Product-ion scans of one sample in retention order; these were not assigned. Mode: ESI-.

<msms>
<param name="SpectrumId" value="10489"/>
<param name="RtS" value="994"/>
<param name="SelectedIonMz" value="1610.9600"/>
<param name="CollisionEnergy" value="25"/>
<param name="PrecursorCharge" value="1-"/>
<mz_values>120.5716 215.1700 266.7321 279.2326 281.2509 343.5589 488.7398 674.4905 770.9736 1476.3735</mz_values>
<intensity_values>76 74 74 82 100 69 72 79 74 93</intensity_values>
</msms>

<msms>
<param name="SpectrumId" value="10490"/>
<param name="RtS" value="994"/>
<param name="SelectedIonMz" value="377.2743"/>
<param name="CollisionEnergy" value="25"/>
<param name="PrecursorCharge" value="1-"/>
<mz_values>82.1622 116.0028 116.9608 352.2281</mz_values>
<intensity_values>88 100 88 87</intensity_values>
</msms>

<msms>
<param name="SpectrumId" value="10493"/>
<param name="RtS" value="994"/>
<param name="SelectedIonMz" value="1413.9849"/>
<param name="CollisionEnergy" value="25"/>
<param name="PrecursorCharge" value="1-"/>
<mz_values>78.9582 152.9955 253.2181 267.2339 281.2495 389.2112 403.2272 417.2429 671.4691 685.4844</mz_values>
<intensity_values>47 76 86 65 100 32 21 24 24 26</intensity_values>
</msms>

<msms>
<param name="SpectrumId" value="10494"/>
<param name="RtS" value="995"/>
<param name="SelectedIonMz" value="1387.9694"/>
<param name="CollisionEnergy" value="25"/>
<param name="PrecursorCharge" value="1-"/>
<mz_values>78.9582 152.9955 241.2176 253.2180 255.2339 267.2338 281.2495 389.2119 391.2273 1387.9634</mz_values>
<intensity_values>56 100 30 94 53 49 89 32 20 28</intensity_values>
</msms>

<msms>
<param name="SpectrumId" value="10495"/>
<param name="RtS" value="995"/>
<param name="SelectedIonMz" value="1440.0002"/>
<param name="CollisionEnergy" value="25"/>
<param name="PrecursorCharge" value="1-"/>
<mz_values>78.9582 152.9955 253.2182 267.2340 279.2340 281.2496 403.2270 415.2272 685.4844 697.4850</mz_values>
<intensity_values>47 75 23 62 86 100 22 31 21 22</intensity_values>
</msms>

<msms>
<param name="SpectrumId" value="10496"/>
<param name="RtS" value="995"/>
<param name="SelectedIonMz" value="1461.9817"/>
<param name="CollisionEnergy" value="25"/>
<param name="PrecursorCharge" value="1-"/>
<mz_values>152.9957 253.2181 267.2338 279.2340 281.2494 415.2291 417.2425 843.4557 855.4506 1461.9646</mz_values>
<intensity_values>44 26 68 71 100 29 15 17 16 57</intensity_values>
</msms>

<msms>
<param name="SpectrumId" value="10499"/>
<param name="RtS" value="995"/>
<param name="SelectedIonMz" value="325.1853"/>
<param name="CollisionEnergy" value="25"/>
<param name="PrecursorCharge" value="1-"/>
<mz_values>111.9637 129.9343 165.8670 308.9153 325.1853</mz_values>
<intensity_values>3 2 2 3 100</intensity_values>
</msms>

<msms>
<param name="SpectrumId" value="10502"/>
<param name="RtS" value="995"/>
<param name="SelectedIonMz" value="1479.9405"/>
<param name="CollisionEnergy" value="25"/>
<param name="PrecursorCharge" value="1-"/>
<mz_values>78.9582 152.9957 279.2334 280.2385 281.2491 282.2538 305.2487 306.2544 415.2284 417.2430</mz_values>
<intensity_values>59 79 58 31 100 41 43 25 18 16</intensity_values>
</msms>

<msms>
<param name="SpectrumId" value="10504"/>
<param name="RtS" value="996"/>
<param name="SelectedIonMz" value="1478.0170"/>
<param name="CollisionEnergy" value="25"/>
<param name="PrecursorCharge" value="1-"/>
<mz_values>78.9582 152.9955 279.2340 281.2496 305.2498 415.2266 417.2427 441.2416 697.4810 723.5006</mz_values>
<intensity_values>39 69 73 100 40 25 24 11 17 13</intensity_values>
</msms>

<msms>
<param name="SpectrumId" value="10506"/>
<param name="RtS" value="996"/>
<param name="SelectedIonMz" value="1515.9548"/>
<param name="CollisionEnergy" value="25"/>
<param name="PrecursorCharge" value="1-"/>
<mz_values>78.5603 86.2731 216.0020 232.3768 253.2184 279.2346 281.2499 415.2296 1068.4244 1447.9446</mz_values>
<intensity_values>23 23 32 23 39 78 100 29 26 41</intensity_values>
</msms>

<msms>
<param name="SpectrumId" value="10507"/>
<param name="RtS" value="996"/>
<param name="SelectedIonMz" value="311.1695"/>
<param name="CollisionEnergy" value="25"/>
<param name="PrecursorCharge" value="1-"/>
<mz_values>129.8257 146.9607 174.9559 223.0403 241.0509 242.9438 267.0304 294.7853 301.8992 311.1695</mz_values>
<intensity_values>2 9 100 10 8 3 6 2 5 88</intensity_values>
</msms>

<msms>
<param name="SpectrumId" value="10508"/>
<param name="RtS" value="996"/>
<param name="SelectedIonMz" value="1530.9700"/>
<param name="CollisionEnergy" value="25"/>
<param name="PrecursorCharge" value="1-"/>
<mz_values>152.9959 159.7221 267.2351 271.3733 279.2361 281.2495 340.8266 706.3309 985.8882 1197.5468</mz_values>
<intensity_values>43 28 70 30 44 100 30 33 30 30</intensity_values>
</msms>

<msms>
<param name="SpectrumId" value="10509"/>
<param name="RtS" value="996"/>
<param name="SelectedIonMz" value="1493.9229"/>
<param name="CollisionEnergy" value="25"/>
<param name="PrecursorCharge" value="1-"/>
<mz_values>79.9139 126.9132 180.0116 301.8991 407.6759 488.9637 1435.9515</mz_values>
<intensity_values>36 34 45 100 40 41 49</intensity_values>
</msms>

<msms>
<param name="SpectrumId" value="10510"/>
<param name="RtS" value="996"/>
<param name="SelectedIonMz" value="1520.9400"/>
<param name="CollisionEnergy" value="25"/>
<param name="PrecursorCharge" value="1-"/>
<mz_values>88.7662 104.6386 267.2354 281.2508 296.8647 418.8382 692.8721 799.9650 1332.0336 1497.0537</mz_values>
<intensity_values>56 56 88 100 55 66 66 72 77 68</intensity_values>
</msms>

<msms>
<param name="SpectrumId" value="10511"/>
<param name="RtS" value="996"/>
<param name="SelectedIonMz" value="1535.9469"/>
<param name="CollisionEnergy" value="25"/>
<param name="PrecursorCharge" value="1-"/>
<mz_values>119.5489 242.3415 611.5482</mz_values>
<intensity_values>74 100 89</intensity_values>
</msms>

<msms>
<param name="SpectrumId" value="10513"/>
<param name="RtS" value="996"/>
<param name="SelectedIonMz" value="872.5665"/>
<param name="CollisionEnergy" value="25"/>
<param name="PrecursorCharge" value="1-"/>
<mz_values>112.9847 217.8241 217.8486 536.9299</mz_values>
<intensity_values>100 33 36 38</intensity_values>
</msms>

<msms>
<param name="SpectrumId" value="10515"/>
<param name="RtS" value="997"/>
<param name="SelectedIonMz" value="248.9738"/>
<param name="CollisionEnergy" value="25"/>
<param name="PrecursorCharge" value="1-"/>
<mz_values>112.9849 180.9727 248.9740</mz_values>
<intensity_values>35 1 100</intensity_values>
</msms>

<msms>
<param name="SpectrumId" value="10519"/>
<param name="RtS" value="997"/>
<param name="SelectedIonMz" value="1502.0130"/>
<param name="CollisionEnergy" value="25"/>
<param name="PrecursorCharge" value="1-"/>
<mz_values>78.9582 152.9952 166.3706 279.2353 281.2495 281.9350 417.2436 810.7175 940.8619 1501.9929</mz_values>
<intensity_values>32 54 9 14 100 10 31 11 9 21</intensity_values>
</msms>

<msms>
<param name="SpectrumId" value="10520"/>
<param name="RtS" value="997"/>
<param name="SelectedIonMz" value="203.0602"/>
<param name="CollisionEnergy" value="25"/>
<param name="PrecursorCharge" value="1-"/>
<mz_values>99.9246 114.9382 115.9202 116.9272 116.9392 118.9656 156.9983 160.8931 161.0129 203.0605</mz_values>
<intensity_values>4 12 4 3 3 9 4 13 100 26</intensity_values>
</msms>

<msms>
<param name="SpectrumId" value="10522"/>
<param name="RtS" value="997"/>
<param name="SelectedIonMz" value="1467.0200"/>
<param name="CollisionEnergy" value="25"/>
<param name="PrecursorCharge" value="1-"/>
<mz_values>78.9582 152.9961 279.2332 280.2376 281.2509 282.2538 295.2665 301.9024 403.2295 415.2278</mz_values>
<intensity_values>54 72 100 44 70 22 22 26 22 22</intensity_values>
</msms>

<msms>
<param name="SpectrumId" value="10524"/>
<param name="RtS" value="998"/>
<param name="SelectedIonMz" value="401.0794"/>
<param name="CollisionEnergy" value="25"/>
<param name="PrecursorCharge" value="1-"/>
<mz_values>112.9849 313.0995 331.1103 347.8655 357.0889</mz_values>
<intensity_values>41 48 100 19 63</intensity_values>
</msms>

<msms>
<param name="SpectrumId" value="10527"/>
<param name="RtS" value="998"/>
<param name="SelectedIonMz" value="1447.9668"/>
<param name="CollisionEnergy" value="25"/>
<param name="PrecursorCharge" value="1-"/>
<mz_values>78.9579 152.9956 253.2180 279.2342 281.2494 389.2101 415.2274 829.4457 855.4514 1447.9600</mz_values>
<intensity_values>15 38 73 67 100 11 14 26 21 62</intensity_values>
</msms>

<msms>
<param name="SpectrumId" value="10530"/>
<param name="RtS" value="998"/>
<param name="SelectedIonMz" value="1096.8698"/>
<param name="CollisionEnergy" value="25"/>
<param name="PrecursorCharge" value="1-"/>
<mz_values>283.2442 313.0879 327.2336 330.6722 375.2298 1096.8657</mz_values>
<intensity_values>44 32 100 32 41 54</intensity_values>
</msms>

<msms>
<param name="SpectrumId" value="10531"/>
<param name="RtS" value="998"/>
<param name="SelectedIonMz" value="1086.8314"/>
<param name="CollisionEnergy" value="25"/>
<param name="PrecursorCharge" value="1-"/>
<mz_values>197.0736 253.2196 271.2275 281.2489 283.2648 746.8474 1083.4636</mz_values>
<intensity_values>34 39 66 100 37 35 32</intensity_values>
</msms>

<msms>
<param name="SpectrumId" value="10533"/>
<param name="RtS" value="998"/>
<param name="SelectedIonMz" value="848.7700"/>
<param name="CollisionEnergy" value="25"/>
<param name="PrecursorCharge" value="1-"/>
<mz_values>86.0891 281.2497 377.5673</mz_values>
<intensity_values>7 100 7</intensity_values>
</msms>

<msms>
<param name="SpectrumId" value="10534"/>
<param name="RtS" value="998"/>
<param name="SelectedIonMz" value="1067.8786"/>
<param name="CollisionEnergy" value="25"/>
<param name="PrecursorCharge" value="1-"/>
<mz_values>167.9326 168.0427 230.0365 255.2343 301.8979 751.6039 1007.8571</mz_values>
<intensity_values>26 55 27 73 54 54 100</intensity_values>
</msms>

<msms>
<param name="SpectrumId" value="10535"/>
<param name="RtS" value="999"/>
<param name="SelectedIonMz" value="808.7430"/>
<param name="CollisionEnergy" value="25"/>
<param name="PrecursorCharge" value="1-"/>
<mz_values>75.0347 86.4299 107.5937 716.6677</mz_values>
<intensity_values>90 81 80 100</intensity_values>
</msms>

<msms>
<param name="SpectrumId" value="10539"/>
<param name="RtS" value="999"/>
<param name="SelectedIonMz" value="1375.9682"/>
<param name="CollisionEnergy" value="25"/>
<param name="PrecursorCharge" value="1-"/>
<mz_values>78.9582 152.9956 227.2021 253.2179 255.2339 281.2498 363.1954 391.2276 645.4532 673.4865</mz_values>
<intensity_values>40 74 51 26 100 81 22 38 32 28</intensity_values>
</msms>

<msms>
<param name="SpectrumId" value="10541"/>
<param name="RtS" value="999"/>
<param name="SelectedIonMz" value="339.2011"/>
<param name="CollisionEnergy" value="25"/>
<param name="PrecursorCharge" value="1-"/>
<mz_values>85.6612 162.8696 228.6250 264.7939 339.2005</mz_values>
<intensity_values>3 4 4 4 100</intensity_values>
</msms>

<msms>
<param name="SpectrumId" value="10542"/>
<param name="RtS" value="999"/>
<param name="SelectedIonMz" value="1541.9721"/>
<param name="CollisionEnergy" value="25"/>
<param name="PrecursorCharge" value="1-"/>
<mz_values>80.4207 171.5468 281.2514 823.3167 1147.7275</mz_values>
<intensity_values>40 45 100 46 51</intensity_values>
</msms>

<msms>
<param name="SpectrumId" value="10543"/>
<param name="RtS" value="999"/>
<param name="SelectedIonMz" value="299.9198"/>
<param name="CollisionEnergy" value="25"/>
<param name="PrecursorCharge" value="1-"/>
<mz_values>86.0310 93.0153 99.9247 112.9845 187.9424 191.8172 231.9311</mz_values>
<intensity_values>18 18 17 31 100 21 26</intensity_values>
</msms>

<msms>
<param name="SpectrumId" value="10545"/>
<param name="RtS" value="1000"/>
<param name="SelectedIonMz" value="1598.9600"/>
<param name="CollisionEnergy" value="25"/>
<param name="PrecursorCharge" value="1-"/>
<mz_values>75.4162 90.9092 101.1013 112.6739 254.1966 261.1949 1080.6196 1298.7346 1348.8757</mz_values>
<intensity_values>78 76 77 78 99 77 100 90 94</intensity_values>
</msms>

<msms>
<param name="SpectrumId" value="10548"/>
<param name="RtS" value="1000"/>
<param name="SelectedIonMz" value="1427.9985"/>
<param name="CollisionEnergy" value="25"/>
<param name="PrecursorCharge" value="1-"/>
<mz_values>78.9582 152.9955 253.2181 281.2496 389.2115 417.2427 435.2532 671.4686 699.5007 1428.0000</mz_values>
<intensity_values>27 44 51 100 18 27 9 17 16 11</intensity_values>
</msms>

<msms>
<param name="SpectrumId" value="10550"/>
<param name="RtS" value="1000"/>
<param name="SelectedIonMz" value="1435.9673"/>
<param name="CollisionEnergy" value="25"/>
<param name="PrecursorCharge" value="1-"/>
<mz_values>78.9582 152.9960 253.2184 267.2329 279.2357 281.2497 678.5291 829.4479 843.4502 1435.9557</mz_values>
<intensity_values>19 35 58 57 26 100 14 29 14 73</intensity_values>
</msms>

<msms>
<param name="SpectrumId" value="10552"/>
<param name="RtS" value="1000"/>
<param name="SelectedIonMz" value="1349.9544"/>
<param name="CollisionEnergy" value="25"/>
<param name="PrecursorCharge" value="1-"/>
<mz_values>78.9581 152.9958 227.2021 255.2339 281.2486 363.1962 391.2267 619.4343 673.4909 1349.9443</mz_values>
<intensity_values>38 51 38 100 24 20 29 14 17 15</intensity_values>
</msms>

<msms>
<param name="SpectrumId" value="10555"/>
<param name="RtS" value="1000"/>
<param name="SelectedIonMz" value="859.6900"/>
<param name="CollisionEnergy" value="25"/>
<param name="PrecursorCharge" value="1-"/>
<mz_values>168.0441 215.1308 321.6943 498.8737 524.3630 799.6694 817.4122</mz_values>
<intensity_values>17 26 12 14 12 100 14</intensity_values>
</msms>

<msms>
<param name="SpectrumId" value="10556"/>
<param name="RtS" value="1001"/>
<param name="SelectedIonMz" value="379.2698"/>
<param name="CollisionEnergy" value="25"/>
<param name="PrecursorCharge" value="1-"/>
<mz_values>174.9557 187.8544 242.9450 287.0320 311.1682 334.9669</mz_values>
<intensity_values>100 14 15 14 33 13</intensity_values>
</msms>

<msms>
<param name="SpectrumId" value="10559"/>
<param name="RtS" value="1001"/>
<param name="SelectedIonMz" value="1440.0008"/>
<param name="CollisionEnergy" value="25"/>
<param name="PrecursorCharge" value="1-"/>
<mz_values>78.9582 152.9954 267.2337 279.2340 281.2496 403.2262 415.2268 417.2424 685.4841 1440.0010</mz_values>
<intensity_values>46 74 55 73 100 20 25 22 20 18</intensity_values>
</msms>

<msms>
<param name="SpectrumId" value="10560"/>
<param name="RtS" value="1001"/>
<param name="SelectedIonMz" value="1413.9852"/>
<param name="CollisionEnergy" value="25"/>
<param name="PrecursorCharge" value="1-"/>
<mz_values>78.9582 152.9955 253.2181 267.2340 279.2344 281.2495 389.2118 417.2415 671.4687 685.4865</mz_values>
<intensity_values>48 77 73 62 21 100 27 24 22 21</intensity_values>
</msms>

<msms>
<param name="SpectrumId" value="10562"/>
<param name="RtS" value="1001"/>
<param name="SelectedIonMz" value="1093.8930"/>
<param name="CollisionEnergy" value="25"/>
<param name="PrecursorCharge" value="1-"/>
<mz_values>78.9580 168.0431 253.2172 255.2333 281.2512 283.2659 751.6136 777.6271 779.6447 1033.8727</mz_values>
<intensity_values>15 31 20 18 30 9 38 20 14 100</intensity_values>
</msms>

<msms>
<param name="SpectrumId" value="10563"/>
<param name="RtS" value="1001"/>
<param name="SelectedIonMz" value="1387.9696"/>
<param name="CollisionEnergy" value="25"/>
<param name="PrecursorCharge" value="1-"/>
<mz_values>78.9581 152.9955 241.2181 253.2175 255.2342 267.2342 281.2492 301.9503 659.4669 1387.9719</mz_values>
<intensity_values>70 100 34 79 71 49 81 35 31 31</intensity_values>
</msms>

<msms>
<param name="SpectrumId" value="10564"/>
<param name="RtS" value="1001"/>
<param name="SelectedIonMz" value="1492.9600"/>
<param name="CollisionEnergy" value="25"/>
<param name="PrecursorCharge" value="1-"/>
<mz_values>152.9950 217.1509 227.0957 253.2175 255.2347 271.9634 281.2496 282.2535 398.2466 1424.9668</mz_values>
<intensity_values>54 27 25 24 47 26 82 31 20 100</intensity_values>
</msms>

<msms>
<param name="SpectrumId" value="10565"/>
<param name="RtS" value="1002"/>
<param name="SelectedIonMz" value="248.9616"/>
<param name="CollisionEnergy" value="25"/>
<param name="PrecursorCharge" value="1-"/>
<mz_values>112.9849</mz_values>
<intensity_values>100</intensity_values>
</msms>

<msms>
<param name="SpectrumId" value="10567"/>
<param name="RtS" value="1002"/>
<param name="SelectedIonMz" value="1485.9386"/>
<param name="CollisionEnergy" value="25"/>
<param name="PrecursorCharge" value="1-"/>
<mz_values>168.8969 281.2469 301.8983 436.9944 478.3112 613.0372 705.1137 893.4297 1233.5721 1389.7123</mz_values>
<intensity_values>56 58 80 100 43 45 43 46 44 48</intensity_values>
</msms>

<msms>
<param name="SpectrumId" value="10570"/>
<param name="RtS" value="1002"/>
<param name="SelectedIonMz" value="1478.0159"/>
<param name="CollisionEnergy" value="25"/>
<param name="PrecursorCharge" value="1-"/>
<mz_values>78.9582 152.9955 279.2341 281.2498 303.2355 305.2521 417.2434 435.2556 699.5014 1478.0022</mz_values>
<intensity_values>27 51 30 100 12 9 29 9 12 11</intensity_values>
</msms>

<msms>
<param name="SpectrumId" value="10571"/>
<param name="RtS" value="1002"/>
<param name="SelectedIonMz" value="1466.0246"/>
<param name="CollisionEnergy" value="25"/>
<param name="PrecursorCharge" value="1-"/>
<mz_values>78.9582 152.9956 253.2187 267.2349 279.2336 281.2494 295.2655 305.2505 415.2291 417.2440</mz_values>
<intensity_values>36 77 23 21 49 100 14 17 14 20</intensity_values>
</msms>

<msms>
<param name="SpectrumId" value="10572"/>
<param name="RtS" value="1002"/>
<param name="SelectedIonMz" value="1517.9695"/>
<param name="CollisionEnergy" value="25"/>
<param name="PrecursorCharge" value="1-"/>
<mz_values>152.9953 154.7187 253.2181 281.2497 417.2439 829.4369 857.4780 1037.0039 1181.0355 1449.9791</mz_values>
<intensity_values>20 9 46 100 15 14 13 8 8 44</intensity_values>
</msms>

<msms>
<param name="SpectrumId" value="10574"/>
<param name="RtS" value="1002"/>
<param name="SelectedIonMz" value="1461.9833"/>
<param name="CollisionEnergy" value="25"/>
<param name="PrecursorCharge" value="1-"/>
<mz_values>147.8172 152.9950 215.7957 215.8177 267.2343 279.2336 281.2498</mz_values>
<intensity_values>37 49 65 44 48 68 100</intensity_values>
</msms>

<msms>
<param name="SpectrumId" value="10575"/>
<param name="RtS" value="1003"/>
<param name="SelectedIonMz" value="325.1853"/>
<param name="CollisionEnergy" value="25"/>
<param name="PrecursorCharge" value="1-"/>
<mz_values>81.4273 126.4079 325.1848</mz_values>
<intensity_values>5 5 100</intensity_values>
</msms>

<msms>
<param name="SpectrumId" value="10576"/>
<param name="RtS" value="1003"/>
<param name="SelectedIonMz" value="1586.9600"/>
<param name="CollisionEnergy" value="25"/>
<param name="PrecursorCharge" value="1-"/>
<mz_values>81.0051 85.3786 384.2049 407.2781 462.1729 764.8138</mz_values>
<intensity_values>88 75 92 100 92 99</intensity_values>
</msms>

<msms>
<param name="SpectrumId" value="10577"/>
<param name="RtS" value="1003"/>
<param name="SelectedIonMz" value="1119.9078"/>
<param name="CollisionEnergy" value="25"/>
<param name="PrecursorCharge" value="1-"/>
<mz_values>168.0429 198.9167 201.9845 281.2501 298.7143 377.8102 525.0475 777.6343 1059.8882</mz_values>
<intensity_values>48 19 18 64 18 18 17 64 100</intensity_values>
</msms>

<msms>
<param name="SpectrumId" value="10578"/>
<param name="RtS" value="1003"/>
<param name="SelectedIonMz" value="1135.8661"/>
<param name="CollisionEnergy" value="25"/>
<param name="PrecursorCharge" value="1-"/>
<mz_values>83.9173 112.9851 301.8976 403.2082 561.3565 898.0066 905.7931</mz_values>
<intensity_values>25 100 46 36 33 26 33</intensity_values>
</msms>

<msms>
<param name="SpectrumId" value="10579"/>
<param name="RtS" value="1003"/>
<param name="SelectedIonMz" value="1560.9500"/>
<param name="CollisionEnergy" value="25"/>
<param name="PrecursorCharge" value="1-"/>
<mz_values>116.1951 230.3785 281.2495 331.0146 474.7804 505.4079 936.4169 936.7045</mz_values>
<intensity_values>75 85 100 87 86 87 94 79</intensity_values>
</msms>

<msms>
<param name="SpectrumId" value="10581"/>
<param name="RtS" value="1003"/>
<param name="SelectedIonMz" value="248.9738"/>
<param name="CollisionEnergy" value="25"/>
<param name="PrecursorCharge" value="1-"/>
<mz_values>79.9939 112.9849 248.9740</mz_values>
<intensity_values>1 6 100</intensity_values>
</msms>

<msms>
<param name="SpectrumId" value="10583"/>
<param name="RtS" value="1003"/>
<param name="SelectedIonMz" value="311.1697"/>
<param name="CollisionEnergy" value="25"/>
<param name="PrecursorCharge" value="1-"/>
<mz_values>174.9556 223.0399 241.0516 267.0311 311.1696</mz_values>
<intensity_values>29 13 9 9 100</intensity_values>
</msms>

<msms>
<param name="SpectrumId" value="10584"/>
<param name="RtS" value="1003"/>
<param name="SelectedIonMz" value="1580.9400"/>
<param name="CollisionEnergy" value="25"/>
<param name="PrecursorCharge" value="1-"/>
<mz_values>81.6506 119.7201 131.5393 215.0242 266.8945 344.3962 449.9863</mz_values>
<intensity_values>44 50 53 100 51 59 68</intensity_values>
</msms>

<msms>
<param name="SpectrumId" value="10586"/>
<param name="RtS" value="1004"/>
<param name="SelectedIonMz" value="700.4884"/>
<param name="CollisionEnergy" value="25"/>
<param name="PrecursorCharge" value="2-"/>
<mz_values>89.1290 89.6208 235.8324 253.2188 255.2344 281.2493 301.9475 617.5914 759.6913 1183.9196</mz_values>
<intensity_values>16 18 17 36 37 100 21 21 19 20</intensity_values>
</msms>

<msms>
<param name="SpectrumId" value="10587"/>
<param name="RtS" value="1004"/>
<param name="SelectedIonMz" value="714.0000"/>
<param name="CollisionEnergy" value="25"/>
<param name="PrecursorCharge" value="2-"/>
<mz_values>82.4704 89.3783 253.2180 279.8069 281.2500 282.2528 301.8985 325.8531 596.7220 787.5262</mz_values>
<intensity_values>13 14 34 11 100 20 22 12 11 12</intensity_values>
</msms>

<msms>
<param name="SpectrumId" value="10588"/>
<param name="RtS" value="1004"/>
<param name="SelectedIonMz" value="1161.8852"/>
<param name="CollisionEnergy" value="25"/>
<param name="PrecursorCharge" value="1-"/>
<mz_values>112.9851 185.2287 245.2726 287.9093 371.7414 531.7435</mz_values>
<intensity_values>100 59 61 64 58 62</intensity_values>
</msms>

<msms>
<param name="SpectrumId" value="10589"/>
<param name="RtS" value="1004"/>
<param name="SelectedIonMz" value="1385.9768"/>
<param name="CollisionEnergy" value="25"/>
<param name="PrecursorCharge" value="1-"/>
<mz_values>78.8983 78.9579 152.9959 253.2173 301.9037 370.2627 377.2478 692.3093 1259.6952</mz_values>
<intensity_values>31 38 45 77 100 35 51 52 42</intensity_values>
</msms>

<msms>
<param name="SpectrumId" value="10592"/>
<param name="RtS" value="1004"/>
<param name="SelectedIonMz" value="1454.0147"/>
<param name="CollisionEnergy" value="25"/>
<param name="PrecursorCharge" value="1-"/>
<mz_values>78.9582 152.9954 279.2339 281.2495 415.2268 417.2426 435.2530 697.4847 699.5000 1454.0172</mz_values>
<intensity_values>27 43 48 100 18 26 9 16 16 10</intensity_values>
</msms>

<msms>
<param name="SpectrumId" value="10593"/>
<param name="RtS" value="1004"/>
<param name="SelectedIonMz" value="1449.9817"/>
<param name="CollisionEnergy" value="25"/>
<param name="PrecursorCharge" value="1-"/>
<mz_values>152.9955 253.2181 255.2339 279.2331 281.2496 389.2119 417.2430 829.4423 857.4742 1449.9835</mz_values>
<intensity_values>25 38 10 11 100 10 15 16 13 35</intensity_values>
</msms>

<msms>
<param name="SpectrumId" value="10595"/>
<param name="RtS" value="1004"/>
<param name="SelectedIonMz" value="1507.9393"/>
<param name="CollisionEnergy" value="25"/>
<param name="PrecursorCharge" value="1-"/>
<mz_values>102.5641 187.6846 226.9417 281.2497 421.1934 426.7434 428.7554 610.9297</mz_values>
<intensity_values>50 58 56 100 59 54 53 57</intensity_values>
</msms>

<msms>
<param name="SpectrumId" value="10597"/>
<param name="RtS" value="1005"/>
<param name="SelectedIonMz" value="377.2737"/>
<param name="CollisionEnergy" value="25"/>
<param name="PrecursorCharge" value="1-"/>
<mz_values>82.4115 87.8104 154.9088 339.1409 368.9731</mz_values>
<intensity_values>76 79 71 100 79</intensity_values>
</msms>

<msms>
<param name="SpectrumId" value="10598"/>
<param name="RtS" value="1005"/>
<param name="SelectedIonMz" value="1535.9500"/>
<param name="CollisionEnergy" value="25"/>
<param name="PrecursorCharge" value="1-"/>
<mz_values>75.3438 80.4414 154.5019 214.9171 326.1585 327.5532 964.1316 964.3621 1462.3058</mz_values>
<intensity_values>38 38 45 100 53 49 52 52 57</intensity_values>
</msms>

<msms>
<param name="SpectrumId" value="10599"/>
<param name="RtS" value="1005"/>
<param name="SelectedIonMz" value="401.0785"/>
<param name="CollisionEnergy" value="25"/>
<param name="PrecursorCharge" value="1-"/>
<mz_values>132.9355 214.2078 313.0989 331.1105 357.0875</mz_values>
<intensity_values>29 66 36 100 44</intensity_values>
</msms>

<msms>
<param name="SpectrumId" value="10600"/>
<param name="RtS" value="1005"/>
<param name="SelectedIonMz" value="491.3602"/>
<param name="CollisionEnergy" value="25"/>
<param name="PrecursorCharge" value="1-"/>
<mz_values>147.1039 325.1018 350.8026 399.0571</mz_values>
<intensity_values>80 86 97 100</intensity_values>
</msms>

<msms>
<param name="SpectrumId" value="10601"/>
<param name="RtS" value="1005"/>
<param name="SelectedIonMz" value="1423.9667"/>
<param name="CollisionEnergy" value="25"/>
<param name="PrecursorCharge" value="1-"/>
<mz_values>152.9956 253.2179 255.2340 281.2494 389.2119 391.2265 417.2431 829.4435 831.4589 1423.9678</mz_values>
<intensity_values>41 70 67 100 19 19 14 27 28 67</intensity_values>
</msms>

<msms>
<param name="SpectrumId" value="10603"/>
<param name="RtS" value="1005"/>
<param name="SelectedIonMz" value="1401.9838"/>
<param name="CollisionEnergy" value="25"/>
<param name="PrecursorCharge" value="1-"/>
<mz_values>78.9582 152.9955 253.2181 255.2338 281.2496 389.2113 391.2270 671.4678 673.4847 1401.9846</mz_values>
<intensity_values>44 73 77 82 100 29 29 27 26 23</intensity_values>
</msms>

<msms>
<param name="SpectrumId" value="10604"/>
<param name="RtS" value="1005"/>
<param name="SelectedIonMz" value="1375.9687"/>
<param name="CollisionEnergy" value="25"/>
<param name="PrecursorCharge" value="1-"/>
<mz_values>78.9582 152.9955 227.2019 253.2180 255.2337 281.2496 391.2270 645.4523 673.4836 1375.9698</mz_values>
<intensity_values>31 54 24 29 100 45 37 25 22 15</intensity_values>
</msms>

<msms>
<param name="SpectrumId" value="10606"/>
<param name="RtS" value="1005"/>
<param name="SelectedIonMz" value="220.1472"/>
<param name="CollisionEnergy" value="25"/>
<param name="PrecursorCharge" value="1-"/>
<mz_values>187.5396 220.1473</mz_values>
<intensity_values>8 100</intensity_values>
</msms>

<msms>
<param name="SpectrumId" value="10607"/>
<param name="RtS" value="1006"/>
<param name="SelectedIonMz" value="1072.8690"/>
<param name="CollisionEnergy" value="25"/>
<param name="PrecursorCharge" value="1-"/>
<mz_values>97.0185 303.2344 460.5026 676.2664 976.7739</mz_values>
<intensity_values>21 100 23 24 27</intensity_values>
</msms>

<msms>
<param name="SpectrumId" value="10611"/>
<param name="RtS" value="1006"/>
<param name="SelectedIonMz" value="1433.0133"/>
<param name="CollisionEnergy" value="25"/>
<mz_values>78.9582 105.0763 152.9959 254.2200 281.2501 282.2530 283.2568 301.9021 509.1058 822.0511</mz_values>
<intensity_values>79 28 90 39 82 100 45 79 31 27</intensity_values>
</msms>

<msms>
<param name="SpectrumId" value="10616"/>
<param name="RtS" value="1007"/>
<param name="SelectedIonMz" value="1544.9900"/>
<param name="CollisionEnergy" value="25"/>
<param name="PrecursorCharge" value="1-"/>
<mz_values>77.2728 121.8904 152.9956 216.8041 279.2335 281.2498 282.2555 448.1656 1443.5155 1477.0060</mz_values>
<intensity_values>21 22 31 22 45 100 25 21 22 54</intensity_values>
</msms>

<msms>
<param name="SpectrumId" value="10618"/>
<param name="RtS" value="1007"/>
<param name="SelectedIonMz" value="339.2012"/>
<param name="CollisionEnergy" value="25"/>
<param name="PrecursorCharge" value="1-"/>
<mz_values>92.9775 170.0939 236.7485 339.2005</mz_values>
<intensity_values>5 6 5 100</intensity_values>
</msms>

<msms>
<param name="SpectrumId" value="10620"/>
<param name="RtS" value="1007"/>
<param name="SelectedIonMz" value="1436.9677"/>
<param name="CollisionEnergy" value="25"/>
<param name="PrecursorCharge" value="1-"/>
<mz_values>82.5261 177.0890 192.2443 280.5810 1094.6843</mz_values>
<intensity_values>97 79 95 93 100</intensity_values>
</msms>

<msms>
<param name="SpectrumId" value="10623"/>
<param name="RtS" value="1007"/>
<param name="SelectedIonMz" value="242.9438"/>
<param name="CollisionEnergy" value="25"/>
<mz_values>146.9609 174.9559 216.0037</mz_values>
<intensity_values>25 100 2</intensity_values>
</msms>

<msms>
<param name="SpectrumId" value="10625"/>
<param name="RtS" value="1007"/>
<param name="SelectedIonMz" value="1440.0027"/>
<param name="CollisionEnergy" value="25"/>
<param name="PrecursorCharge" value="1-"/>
<mz_values>78.9581 152.9955 253.2189 267.2338 279.2336 281.2495 301.9022 403.2279 415.2259 685.4841</mz_values>
<intensity_values>50 82 22 60 73 100 30 22 23 22</intensity_values>
</msms>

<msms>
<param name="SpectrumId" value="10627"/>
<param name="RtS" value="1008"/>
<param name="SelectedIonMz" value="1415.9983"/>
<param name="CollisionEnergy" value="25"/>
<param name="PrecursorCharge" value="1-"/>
<mz_values>78.9583 152.9956 253.2183 269.2493 281.2496 389.2110 405.2415 671.4646 687.4951 1415.9983</mz_values>
<intensity_values>55 75 68 57 100 21 19 22 20 21</intensity_values>
</msms>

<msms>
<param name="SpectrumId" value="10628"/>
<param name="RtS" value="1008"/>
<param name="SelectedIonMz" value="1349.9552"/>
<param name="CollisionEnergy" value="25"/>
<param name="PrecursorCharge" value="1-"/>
<mz_values>78.9582 88.9064 136.1597 152.9959 208.8141 227.2022 255.2339 391.2294 1004.5189</mz_values>
<intensity_values>25 20 19 59 18 26 100 41 22</intensity_values>
</msms>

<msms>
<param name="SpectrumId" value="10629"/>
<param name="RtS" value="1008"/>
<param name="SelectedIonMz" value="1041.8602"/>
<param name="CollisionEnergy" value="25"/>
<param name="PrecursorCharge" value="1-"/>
<mz_values>89.1271 236.2997 255.2365 283.2651 301.9014 423.7626 467.6738 697.5661 747.9982 981.8540</mz_values>
<intensity_values>18 21 33 23 42 23 25 50 23 100</intensity_values>
</msms>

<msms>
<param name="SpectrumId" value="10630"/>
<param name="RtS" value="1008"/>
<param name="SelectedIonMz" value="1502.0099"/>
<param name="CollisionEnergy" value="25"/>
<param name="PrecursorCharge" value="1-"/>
<mz_values>98.6535 152.9686 152.9956 224.6662 281.2155 281.2462 327.2319 396.7166 399.8320 1212.7200</mz_values>
<intensity_values>19 19 22 20 29 100 22 21 22 22</intensity_values>
</msms>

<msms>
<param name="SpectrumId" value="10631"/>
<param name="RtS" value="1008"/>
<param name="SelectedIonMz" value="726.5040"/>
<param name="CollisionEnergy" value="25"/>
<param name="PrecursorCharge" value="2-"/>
<mz_values>78.4880 83.0799 96.2238 96.9392 101.7576 206.2626 279.2295 281.2503 484.5384 651.9712</mz_values>
<intensity_values>25 22 23 25 22 22 30 100 24 24</intensity_values>
</msms>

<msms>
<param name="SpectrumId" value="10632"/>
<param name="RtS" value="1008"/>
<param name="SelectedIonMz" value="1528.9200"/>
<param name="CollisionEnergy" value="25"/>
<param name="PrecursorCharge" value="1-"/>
<mz_values>89.8861 170.1089 177.4201 213.7650 218.2635 220.2874 230.8627 252.3300 274.9579 357.6308</mz_values>
<intensity_values>82 90 89 83 82 79 80 95 100 85</intensity_values>
</msms>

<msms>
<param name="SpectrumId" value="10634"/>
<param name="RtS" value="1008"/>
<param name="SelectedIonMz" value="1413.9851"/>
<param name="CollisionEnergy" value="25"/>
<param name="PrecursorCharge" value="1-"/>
<mz_values>78.9580 152.9954 253.2184 267.2342 281.2495 389.2139 403.2267 417.2420 671.4719 1413.9760</mz_values>
<intensity_values>48 79 81 64 100 24 29 27 27 23</intensity_values>
</msms>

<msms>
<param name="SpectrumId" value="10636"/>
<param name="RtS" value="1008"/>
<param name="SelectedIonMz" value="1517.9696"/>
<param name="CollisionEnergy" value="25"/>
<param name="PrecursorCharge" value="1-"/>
<mz_values>152.9953 253.2190 255.2326 279.2338 281.2494 417.2433 829.4374 857.4659 1213.5399 1449.9752</mz_values>
<intensity_values>32 26 13 22 100 17 15 19 11 58</intensity_values>
</msms>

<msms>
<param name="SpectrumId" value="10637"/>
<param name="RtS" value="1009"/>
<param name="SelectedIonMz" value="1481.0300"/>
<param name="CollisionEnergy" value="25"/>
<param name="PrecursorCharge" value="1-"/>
<mz_values>78.9581 152.9955 279.2343 280.2381 281.2495 282.2526 305.2486 417.2424 435.2535 699.5051</mz_values>
<intensity_values>45 54 22 10 100 35 22 19 12 11</intensity_values>
</msms>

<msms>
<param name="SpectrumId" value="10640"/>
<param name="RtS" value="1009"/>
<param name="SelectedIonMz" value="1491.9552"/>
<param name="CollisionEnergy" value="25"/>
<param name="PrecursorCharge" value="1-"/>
<mz_values>78.9585 152.9952 253.2188 255.2334 279.2354 281.2498 301.9008 1293.5466 1423.9795 1491.9600</mz_values>
<intensity_values>17 37 27 29 33 100 40 14 22 15</intensity_values>
</msms>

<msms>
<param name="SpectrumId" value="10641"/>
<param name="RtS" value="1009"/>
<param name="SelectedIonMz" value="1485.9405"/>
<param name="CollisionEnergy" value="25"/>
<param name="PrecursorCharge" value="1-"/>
<mz_values>113.8908 185.8394 436.7437 549.6716 793.1301 1300.1846</mz_values>
<intensity_values>86 77 74 88 94 100</intensity_values>
</msms>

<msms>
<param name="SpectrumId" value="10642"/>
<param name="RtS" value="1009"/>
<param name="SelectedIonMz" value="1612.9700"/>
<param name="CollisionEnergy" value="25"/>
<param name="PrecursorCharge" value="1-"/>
<mz_values>154.0158 176.0962 182.6790 233.1321 281.2472 325.5836 750.4393</mz_values>
<intensity_values>39 44 45 41 100 47 40</intensity_values>
</msms>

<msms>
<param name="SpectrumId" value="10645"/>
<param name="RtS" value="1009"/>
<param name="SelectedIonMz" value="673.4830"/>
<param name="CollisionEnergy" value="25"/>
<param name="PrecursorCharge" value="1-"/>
<mz_values>114.4603 161.6660 255.2320 281.2505 323.5398 336.0278</mz_values>
<intensity_values>61 64 100 90 65 60</intensity_values>
</msms>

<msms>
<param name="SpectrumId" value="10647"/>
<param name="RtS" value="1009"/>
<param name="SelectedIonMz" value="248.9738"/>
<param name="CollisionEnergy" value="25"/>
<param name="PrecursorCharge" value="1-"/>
<mz_values>112.9849 180.9726 234.0015 248.9740</mz_values>
<intensity_values>22 1 1 100</intensity_values>
</msms>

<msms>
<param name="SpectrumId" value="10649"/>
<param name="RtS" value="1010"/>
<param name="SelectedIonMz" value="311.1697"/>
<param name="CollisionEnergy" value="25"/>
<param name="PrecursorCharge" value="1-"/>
<mz_values>75.0566 78.9373 146.9602 174.9559 223.0404 241.0511 242.9449 257.0798 267.0316 311.1693</mz_values>
<intensity_values>3 3 9 83 8 7 3 3 7 100</intensity_values>
</msms>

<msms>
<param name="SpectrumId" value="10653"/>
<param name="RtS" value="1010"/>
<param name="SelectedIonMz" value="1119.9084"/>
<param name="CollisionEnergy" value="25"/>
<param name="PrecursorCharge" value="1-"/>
<mz_values>75.6727 78.8357 91.0284 96.7350 168.0430 171.2502 217.4620 304.4569 417.6266 1059.8826</mz_values>
<intensity_values>35 33 32 41 42 41 49 39 40 100</intensity_values>
</msms>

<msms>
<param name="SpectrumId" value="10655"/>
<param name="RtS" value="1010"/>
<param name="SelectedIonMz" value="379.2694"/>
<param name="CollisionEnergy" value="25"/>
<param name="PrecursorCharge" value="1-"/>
<mz_values>76.0933 174.9557 242.9442 311.1691 311.2768</mz_values>
<intensity_values>10 100 11 24 9</intensity_values>
</msms>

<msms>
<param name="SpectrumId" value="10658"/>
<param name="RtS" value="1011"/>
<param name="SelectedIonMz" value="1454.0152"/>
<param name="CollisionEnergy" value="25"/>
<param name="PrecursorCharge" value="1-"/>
<mz_values>78.9581 152.9954 279.2339 281.2495 415.2267 417.2429 435.2531 697.4846 699.5003 1454.0150</mz_values>
<intensity_values>26 44 45 100 16 25 9 16 16 10</intensity_values>
</msms>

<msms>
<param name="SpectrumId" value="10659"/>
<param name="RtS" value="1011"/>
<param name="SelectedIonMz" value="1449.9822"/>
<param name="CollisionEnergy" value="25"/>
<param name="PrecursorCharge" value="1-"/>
<mz_values>78.9580 152.9955 253.2182 255.2337 279.2340 281.2496 417.2455 829.4421 857.4736 1449.9824</mz_values>
<intensity_values>10 28 33 20 19 100 13 14 12 41</intensity_values>
</msms>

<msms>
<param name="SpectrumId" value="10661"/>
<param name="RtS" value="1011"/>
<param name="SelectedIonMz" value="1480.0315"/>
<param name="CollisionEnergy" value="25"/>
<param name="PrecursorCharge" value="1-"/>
<mz_values>78.9582 152.9955 279.2343 281.2495 305.2498 417.2434 435.2527 441.2422 699.4982 723.4980</mz_values>
<intensity_values>32 49 16 100 29 25 9 9 14 13</intensity_values>
</msms>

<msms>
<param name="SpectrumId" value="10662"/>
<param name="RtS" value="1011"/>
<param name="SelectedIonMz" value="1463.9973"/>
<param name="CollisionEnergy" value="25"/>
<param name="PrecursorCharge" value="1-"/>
<mz_values>152.9953 215.9151 253.2183 267.2342 281.2497 295.2654 417.2429 843.4604 857.4750 1464.0029</mz_values>
<intensity_values>25 10 19 33 100 9 18 16 10 41</intensity_values>
</msms>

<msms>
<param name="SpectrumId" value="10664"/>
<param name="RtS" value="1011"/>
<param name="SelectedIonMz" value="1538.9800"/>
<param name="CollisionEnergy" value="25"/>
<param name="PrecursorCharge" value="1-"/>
<mz_values>84.7692 281.2482 288.9189 436.9936 473.5337 758.5162 1019.8116</mz_values>
<intensity_values>42 70 51 100 50 47 52</intensity_values>
</msms>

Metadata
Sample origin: Homo sapiens
Acquired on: ABI Sciex 6600 TripleTOF
Study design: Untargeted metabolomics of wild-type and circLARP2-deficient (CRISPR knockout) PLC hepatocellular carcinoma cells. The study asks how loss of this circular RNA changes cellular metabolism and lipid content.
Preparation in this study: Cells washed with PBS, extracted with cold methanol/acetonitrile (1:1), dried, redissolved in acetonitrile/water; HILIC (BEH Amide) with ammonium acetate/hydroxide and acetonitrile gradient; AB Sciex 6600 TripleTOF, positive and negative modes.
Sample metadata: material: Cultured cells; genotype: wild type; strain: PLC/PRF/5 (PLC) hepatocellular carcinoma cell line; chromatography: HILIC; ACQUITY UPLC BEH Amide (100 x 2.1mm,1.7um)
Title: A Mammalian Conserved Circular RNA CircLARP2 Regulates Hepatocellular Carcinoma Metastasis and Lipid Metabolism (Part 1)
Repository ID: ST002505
